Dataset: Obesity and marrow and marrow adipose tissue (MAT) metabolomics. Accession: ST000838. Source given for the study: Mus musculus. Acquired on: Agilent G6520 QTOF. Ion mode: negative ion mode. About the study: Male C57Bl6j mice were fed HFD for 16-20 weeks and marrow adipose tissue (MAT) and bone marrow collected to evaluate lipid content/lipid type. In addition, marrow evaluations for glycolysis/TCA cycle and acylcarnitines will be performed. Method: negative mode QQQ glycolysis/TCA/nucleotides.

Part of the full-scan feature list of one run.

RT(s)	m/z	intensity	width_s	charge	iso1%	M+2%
987	511.281	8.5e2	12	-	-	-
987	765.345	8.1e2	36	-	-	-
988	198.957	1.5e3	62	-	-	-
988	516.289	1.5e3	80	-	-	-
988	637.347	1.4e3	72	-	-	-
988	348.883	9.8e2	8	-	-	-
988	334.145	9.4e2	10	-	-	-
988	333.125	8.9e2	6	-	-	-
988	541.287	8.2e2	44	-	-	-
988	280.992	7.7e2	13	-	-	-
988	591.325	7.6e2	16	-	-	-
988	636.352	7.5e2	6	-	-	-
989	325.178	1.6e3	17	-	-	-
989	288.071	1.4e3	168	-	-	-
989	435.285	1.1e3	21	-	-	-
990	136.892	1.6e3	56	-	-	-
990	445.239	1.5e3	16	-	-	-
990	418.231	1.3e3	13	-	-	-
990	464.270	1.2e3	36	-	-	-
990	375.188	9.8e2	12	-	-	-
990	346.098	9.7e2	33	-	-	-
990	544.301	9.4e2	23	-	-	-
990	691.359	8.1e2	14	-	-	-
991	257.929	1.5e3	105	-	-	-
991	325.174	1.5e3	39	-	-	-
991	370.872	1.2e3	27	-	-	-
992	474.249	1.4e3	5	-	-	-
992	172.844	9.9e2	37	-	-	-
992	665.345	9.2e2	21	-	-	-
992	753.387	8.0e2	28	-	-	-
992	276.935	7.9e2	47	-	-	-
992	352.863	7.5e2	13	-	-	-
993	253.018	1.2e3	7	-	-	-
994	119.016	1.5e3	34	-	-	-
994	330.090	7.5e2	13	-	-	-
995	460.239	1.5e3	37	-	-	-
995	518.284	1.1e3	9	-	-	-
996	333.804	8.3e2	113	-	-	-
996	214.918	7.8e2	48	-	-	-
997	360.147	1.1e3	63	-	-	-
